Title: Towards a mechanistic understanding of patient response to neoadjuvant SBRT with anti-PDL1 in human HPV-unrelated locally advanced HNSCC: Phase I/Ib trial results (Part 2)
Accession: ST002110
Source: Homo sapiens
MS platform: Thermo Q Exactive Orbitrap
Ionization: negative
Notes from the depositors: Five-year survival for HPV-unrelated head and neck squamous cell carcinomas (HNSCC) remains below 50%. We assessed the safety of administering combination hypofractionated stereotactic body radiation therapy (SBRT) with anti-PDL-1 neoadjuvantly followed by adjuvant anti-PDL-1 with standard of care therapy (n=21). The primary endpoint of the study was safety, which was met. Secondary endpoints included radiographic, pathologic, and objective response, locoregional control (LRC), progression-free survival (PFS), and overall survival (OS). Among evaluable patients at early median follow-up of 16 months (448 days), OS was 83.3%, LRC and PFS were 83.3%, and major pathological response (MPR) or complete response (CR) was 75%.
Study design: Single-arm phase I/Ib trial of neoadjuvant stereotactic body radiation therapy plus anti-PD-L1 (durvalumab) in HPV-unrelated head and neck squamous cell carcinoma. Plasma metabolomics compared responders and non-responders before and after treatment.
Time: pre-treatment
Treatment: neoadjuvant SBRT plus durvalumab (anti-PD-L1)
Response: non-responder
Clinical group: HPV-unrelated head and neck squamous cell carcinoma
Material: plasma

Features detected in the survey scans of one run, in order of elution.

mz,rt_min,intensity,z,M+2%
750.925,0.75,3.1e4,-,-
618.887,0.75,2.4e4,-,-
818.911,0.75,1.8e4,-,-
495.006,0.75,1.7e4,-,-
128.958,0.75,7.4e4,-,-
414.925,0.75,5.5e4,-,-
264.934,0.75,4.5e4,-,-
614.950,0.75,4.0e4,-,-
400.909,0.75,3.8e4,-,-
150.066,0.75,2.9e4,-,-
390.919,0.75,2.6e4,-,-
109.985,0.75,2.6e4,-,-
738.889,0.75,2.5e4,-,-
696.953,0.75,2.2e4,-,-
384.972,0.76,2.1e5,-,-
238.931,0.76,1.8e5,-,-
306.919,0.76,1.7e5,-,-
602.914,0.76,1.5e5,-,-
331.000,0.76,1.4e5,-,-
348.977,0.76,1.4e5,-,-
452.960,0.76,1.3e5,-,-
520.910,0.76,1.2e5,-,-
518.931,0.76,1.0e5,-,-
586.918,0.76,9.9e4,-,-
170.943,0.76,9.3e4,-,-
640.890,0.76,9.1e4,-,-
450.943,0.76,8.7e4,-,-
346.937,0.76,8.1e4,-,-
654.906,0.76,7.6e4,-,-
466.975,0.76,7.5e4,-,-
588.898,0.76,7.3e4,-,-
374.906,0.76,7.3e4,-,-
708.878,0.76,7.2e4,-,-
506.932,0.76,6.8e4,-,-
263.012,0.76,6.6e4,-,-
600.934,0.76,6.5e4,-,-
520.948,0.76,6.1e4,-,-
480.990,0.76,5.9e4,-,-
240.928,0.76,5.9e4,-,-
722.894,0.76,5.8e4,-,-
332.922,0.76,5.7e4,-,-
670.902,0.76,5.6e4,-,-
254.926,0.76,5.6e4,-,-
482.912,0.76,5.4e4,-,-
694.862,0.76,5.3e4,-,-
668.922,0.76,5.3e4,-,-
442.894,0.76,5.2e4,-,-
345.015,0.76,5.2e4,-,-
413.003,0.76,4.9e4,-,-
308.916,0.76,4.8e4,-,-
776.864,0.76,4.1e4,-,-
804.897,0.76,3.9e4,-,-
736.910,0.76,3.8e4,-,-
546.963,0.76,3.7e4,-,-
682.937,0.76,3.7e4,-,-
360.928,0.76,3.6e4,-,-
349.060,0.76,3.6e4,-,-
468.897,0.76,3.5e4,-,-
872.884,0.76,3.3e4,-,-
790.881,0.76,3.3e4,-,-
172.940,0.76,3.2e4,-,-
510.881,0.76,3.2e4,-,-
478.975,0.76,2.7e4,-,-
274.972,0.76,2.5e4,-,-
296.963,0.76,2.3e4,-,-
292.987,0.76,2.0e4,-,-
113.021,0.76,1.3e5,-,-
572.903,0.76,1.2e5,-,-
532.946,0.76,6.3e4,-,-
256.959,0.76,3.0e4,-,-
322.914,0.76,2.8e4,-,-
562.873,0.76,2.7e4,-,-
428.916,0.76,2.6e4,-,-
234.982,0.77,2.1e5,-,-
438.944,0.77,1.6e5,-,-
436.928,0.77,1.5e5,-,-
490.900,0.77,1.4e5,-,-
504.915,0.77,1.4e5,-,-
382.956,0.77,1.2e5,-,-
558.888,0.77,9.7e4,-,-
626.875,0.77,6.1e4,-,-
464.959,0.77,5.6e4,-,-
396.971,0.77,4.2e4,-,-
412.883,0.77,3.9e4,-,-
173.081,0.77,3.5e4,-,-
558.923,0.77,3.1e4,-,-
492.915,0.77,3.0e4,-,-
304.927,0.77,2.6e4,-,-
372.914,0.77,2.5e4,-,-
548.857,0.77,2.4e4,-,-
332.959,0.77,2.2e4,-,-
460.927,0.77,2.1e4,-,-
346.893,0.77,1.9e4,-,-
356.940,0.78,2.0e5,-,-
339.067,0.78,1.9e5,-,-
368.940,0.78,1.7e5,-,-
422.912,0.78,1.6e5,-,-
424.928,0.78,9.5e4,-,-
353.083,0.78,9.0e4,-,-
407.055,0.78,8.5e4,-,-
278.924,0.78,6.8e4,-,-
314.969,0.78,6.3e4,-,-
544.908,0.78,5.1e4,-,-
421.071,0.78,4.3e4,-,-
612.896,0.78,4.2e4,-,-
209.079,0.78,3.5e4,-,-
438.886,0.78,3.5e4,-,-
598.880,0.78,3.5e4,-,-
480.871,0.78,3.4e4,-,-
292.940,0.78,3.2e4,-,-
490.936,0.78,3.2e4,-,-
367.098,0.78,3.2e4,-,-
386.930,0.78,3.0e4,-,-
610.879,0.78,3.0e4,-,-
506.873,0.78,2.9e4,-,-
664.851,0.78,2.8e4,-,-
280.921,0.78,2.6e4,-,-
410.951,0.78,2.6e4,-,-
426.899,0.78,2.5e4,-,-
666.867,0.78,2.4e4,-,-
328.985,0.78,1.9e4,-,-
478.879,0.78,1.6e4,-,-
167.032,0.78,1.9e5,-,-
235.020,0.78,1.1e5,-,-
293.062,0.78,9.2e4,-,-
127.039,0.78,8.7e4,-,-
361.049,0.78,7.9e4,-,-
476.921,0.78,7.2e4,-,-
261.051,0.78,6.5e4,-,-
530.892,0.78,5.8e4,-,-
528.877,0.78,5.5e4,-,-
344.896,0.78,5.4e4,-,-
429.036,0.78,5.4e4,-,-
246.981,0.78,4.7e4,-,-
81.033,0.78,4.7e4,-,-
596.864,0.78,3.9e4,-,-
210.936,0.78,3.6e4,-,-
142.995,0.78,3.5e4,-,-
346.911,0.78,3.2e4,-,-
185.081,0.78,2.9e4,-,-
358.911,0.78,2.4e4,-,-
422.949,0.78,2.2e4,-,-
326.930,0.79,2.2e5,-,-
300.953,0.79,2.0e5,-,-
394.917,0.79,1.4e5,-,-
115.919,0.79,1.0e5,-,-
255.087,0.79,9.3e4,-,-
462.905,0.79,8.4e4,-,-
408.934,0.79,7.7e4,-,-
276.908,0.79,7.6e4,-,-
225.074,0.79,7.6e4,-,-
460.889,0.79,7.2e4,-,-
128.979,0.79,6.8e4,-,-
342.963,0.79,4.1e4,-,-
316.901,0.79,3.8e4,-,-
542.892,0.79,3.0e4,-,-
333.055,0.79,3.0e4,-,-
384.889,0.79,2.9e4,-,-
568.869,0.79,2.8e4,-,-
315.044,0.79,2.7e4,-,-
410.891,0.79,2.4e4,-,-
159.065,0.79,2.3e4,-,-
399.026,0.79,2.0e4,-,-
398.905,0.79,1.9e4,-,-
298.935,0.79,1.8e4,-,-
307.078,0.79,1.7e4,-,-
324.914,0.80,1.8e5,-,-
340.946,0.80,1.2e5,-,-
392.902,0.80,1.1e5,-,-
432.894,0.80,5.0e4,-,-
500.882,0.80,4.9e4,-,-
210.918,0.80,4.4e4,-,-
406.917,0.80,4.0e4,-,-
498.866,0.80,3.9e4,-,-
474.905,0.80,3.4e4,-,-
514.898,0.80,2.6e4,-,-
331.039,0.80,2.6e4,-,-
247.056,0.80,2.6e4,-,-
290.924,0.80,2.6e4,-,-
272.997,0.80,2.3e4,-,-
382.873,0.80,2.3e4,-,-
278.906,0.80,2.1e4,-,-
272.958,0.80,1.4e5,-,-
208.920,0.80,1.2e5,-,-
364.907,0.80,8.1e4,-,-
248.913,0.80,7.7e4,-,-
234.923,0.80,6.7e4,-,-
338.930,0.80,5.5e4,-,-
160.934,0.80,4.4e4,-,-
430.878,0.80,4.0e4,-,-
402.883,0.80,3.8e4,-,-
446.911,0.80,3.5e4,-,-
274.916,0.80,3.3e4,-,-
340.888,0.80,3.0e4,-,-
378.922,0.80,2.7e4,-,-
468.855,0.80,2.5e4,-,-
312.893,0.80,2.2e4,-,-
470.871,0.80,2.1e4,-,-
536.842,0.80,1.9e4,-,-
248.940,0.80,1.6e4,-,-
356.979,0.80,1.3e4,-,-
420.933,0.80,1.1e4,-,-
658.841,0.80,1.1e4,-,-
296.919,0.81,1.5e5,-,-
362.891,0.81,7.6e4,-,-
144.974,0.81,6.4e4,-,-
314.885,0.81,3.8e4,-,-
272.901,0.81,3.8e4,-,-
138.998,0.81,2.3e4,-,-
294.940,0.81,2.3e4,-,-
506.832,0.81,2.3e4,-,-
552.876,0.81,1.8e4,-,-
224.894,0.81,1.2e4,-,-
118.050,0.81,1.0e4,-,-
230.947,0.82,1.1e5,-,-
92.927,0.82,8.0e4,-,-
118.950,0.82,5.7e4,-,-
94.924,0.82,5.2e4,-,-
206.928,0.82,4.9e4,-,-
142.948,0.82,4.4e4,-,-
222.936,0.82,4.1e4,-,-
176.975,0.82,3.7e4,-,-
244.963,0.82,3.3e4,-,-
376.905,0.82,3.0e4,-,-
250.910,0.82,2.5e4,-,-
238.884,0.82,2.1e4,-,-
416.898,0.82,1.9e4,-,-
318.898,0.82,1.7e4,-,-
156.964,0.82,1.6e4,-,-
458.827,0.82,1.6e4,-,-
546.824,0.82,1.6e4,-,-
347.885,0.82,1.5e4,-,-
328.901,0.82,1.5e4,-,-
262.872,0.82,1.4e4,-,-
378.864,0.82,1.2e4,-,-
120.947,0.82,1.2e4,-,-
420.850,0.82,1.1e4,-,-
332.960,0.82,1.1e4,-,-
240.947,0.82,9.3e3,-,-
204.970,0.82,2.2e5,-,-
180.925,0.82,2.0e5,-,-
294.903,0.82,1.4e5,-,-
334.896,0.82,1.4e5,-,-
268.924,0.82,1.2e5,-,-
274.977,0.82,1.2e5,-,-
150.961,0.82,9.6e4,-,-
400.868,0.82,9.0e4,-,-
246.898,0.82,8.9e4,-,-
286.890,0.82,8.9e4,-,-
270.942,0.82,8.5e4,-,-
220.918,0.82,7.0e4,-,-
310.935,0.82,6.2e4,-,-
182.922,0.82,6.0e4,-,-
292.945,0.82,5.1e4,-,-
244.905,0.82,4.9e4,-,-
352.862,0.82,4.7e4,-,-
168.972,0.82,4.6e4,-,-
178.933,0.82,4.0e4,-,-
204.913,0.82,4.0e4,-,-
230.986,0.82,3.9e4,-,-
222.915,0.82,3.5e4,-,-
262.929,0.82,3.5e4,-,-
115.000,0.82,3.5e4,-,-
272.922,0.82,3.4e4,-,-
248.895,0.82,3.3e4,-,-
380.940,0.82,3.2e4,-,-
132.922,0.82,3.1e4,-,-
310.877,0.82,3.0e4,-,-
129.018,0.82,3.0e4,-,-
198.892,0.82,3.0e4,-,-
186.938,0.82,2.9e4,-,-
184.967,0.82,2.7e4,-,-
158.943,0.82,2.7e4,-,-
124.982,0.82,2.5e4,-,-
288.887,0.82,2.5e4,-,-
200.889,0.82,2.5e4,-,-
202.953,0.82,2.4e4,-,-
206.897,0.82,2.4e4,-,-
392.855,0.82,2.4e4,-,-
176.983,0.82,2.3e4,-,-
350.870,0.82,2.2e4,-,-
244.874,0.82,2.1e4,-,-
184.949,0.82,2.0e4,-,-
88.976,0.82,1.9e4,-,-
332.935,0.82,1.9e4,-,-
224.915,0.82,1.9e4,-,-
226.931,0.82,1.8e4,-,-
240.881,0.82,1.8e4,-,-
416.842,0.82,1.7e4,-,-
154.927,0.82,1.7e4,-,-
200.954,0.82,1.6e4,-,-
168.951,0.82,1.6e4,-,-
304.856,0.82,1.5e4,-,-
140.977,0.82,1.5e4,-,-
250.957,0.82,1.5e4,-,-
220.944,0.82,1.5e4,-,-
315.924,0.82,1.4e4,-,-
264.908,0.82,1.4e4,-,-
352.945,0.82,1.4e4,-,-
197.003,0.82,1.4e4,-,-
302.864,0.82,1.3e4,-,-
144.945,0.82,1.3e4,-,-
166.935,0.82,1.3e4,-,-
368.893,0.82,1.3e4,-,-
196.899,0.82,1.3e4,-,-
354.859,0.82,1.3e4,-,-
212.933,0.82,1.3e4,-,-
290.903,0.82,1.2e4,-,-
394.851,0.82,1.2e4,-,-
356.874,0.82,1.1e4,-,-
290.951,0.82,9.8e3,-,-
164.977,0.83,4.3e4,-,-
194.905,0.83,2.5e4,-,-
252.925,0.83,1.8e4,-,-
122.966,0.84,1.2e5,-,-
74.960,0.84,7.2e4,-,-
166.956,0.84,6.6e4,-,-
270.960,0.84,6.4e4,-,-
262.907,0.84,1.9e4,-,-
156.954,0.84,1.4e4,-,-
328.879,0.84,1.4e4,-,-
273.023,0.84,1.2e4,-,-
266.941,0.84,1.0e4,-,-
100.984,0.85,2.1e5,-,-
136.890,0.85,1.8e5,-,-
182.988,0.85,3.3e4,-,-
76.957,0.85,3.1e4,-,-
137.891,0.85,2.2e4,-,-
178.902,0.85,2.2e4,-,-
140.932,0.85,1.5e4,-,-
96.987,0.85,1.5e4,-,-
310.979,0.85,1.3e4,-,-
184.937,0.85,1.0e4,-,-
148.043,0.86,3.3e4,-,-
104.034,0.86,1.6e4,-,-
180.841,0.86,7.8e3,-,-
188.905,0.87,2.5e4,-,-
226.830,0.87,2.3e4,-,-
156.942,0.87,2.0e4,-,-
156.920,0.87,1.9e4,-,-
135.030,0.87,8.1e4,-,-
248.054,0.87,6.3e4,-,-
202.048,0.87,5.6e4,-,-
162.967,0.87,4.9e4,-,-
132.899,0.87,2.9e4,-,-
296.953,0.87,1.7e4,-,-
250.975,0.87,1.4e4,-,-
268.959,0.87,1.3e4,-,-
224.930,0.87,9.3e3,-,-
198.074,0.88,1.5e5,-,-
135.893,0.88,7.2e4,-,-
159.893,0.88,5.8e4,-,-
156.894,0.88,5.8e4,-,-
170.079,0.88,5.3e4,-,-
90.970,0.88,4.8e4,-,-
248.978,0.88,3.9e4,-,-
158.892,0.88,3.9e4,-,-
238.067,0.88,3.6e4,-,-
243.062,0.88,3.0e4,-,-
165.031,0.88,2.5e4,-,-
212.090,0.88,1.6e4,-,-
151.025,0.88,1.5e4,-,-
196.935,0.88,1.3e4,-,-
146.045,0.88,1.3e4,-,-
405.028,0.88,1.2e4,-,-
312.927,0.88,1.2e4,-,-
138.909,0.88,1.2e4,-,-
161.011,0.88,9.2e3,-,-
118.941,0.88,9.0e3,-,-
303.952,0.89,1.6e4,-,-
82.016,0.89,1.5e4,-,-
94.979,0.89,2.2e5,-,-
160.892,0.89,6.4e4,-,-
161.893,0.89,3.5e4,-,-
714.686,0.89,2.0e4,-,-
98.954,0.89,1.2e4,-,-
738.731,0.89,9.4e3,-,-
656.726,0.90,6.7e4,-,-
692.703,0.90,5.3e4,1,37
718.727,0.90,4.4e4,-,-
740.709,0.90,3.1e4,-,-
764.732,0.90,2.5e4,-,-
848.754,0.90,2.3e4,-,-
762.690,0.90,1.7e4,-,-
838.844,0.90,1.1e4,-,-
702.732,0.91,1.5e5,1,-
674.737,0.91,5.4e4,-,-
716.747,0.91,3.5e4,-,-
724.714,0.91,2.7e4,-,-
754.704,0.91,1.5e4,-,-
780.726,0.91,1.3e4,-,-
770.719,0.91,1.3e4,-,-
165.055,0.91,1.0e4,-,-
472.886,0.91,4.0e4,-,-
732.722,0.91,2.8e4,-,-
126.945,0.92,1.6e4,-,-
76.968,0.92,1.5e4,-,-
827.773,0.92,1.1e4,-,-
283.264,0.92,1.1e4,-,-
256.236,0.92,1.0e4,-,-
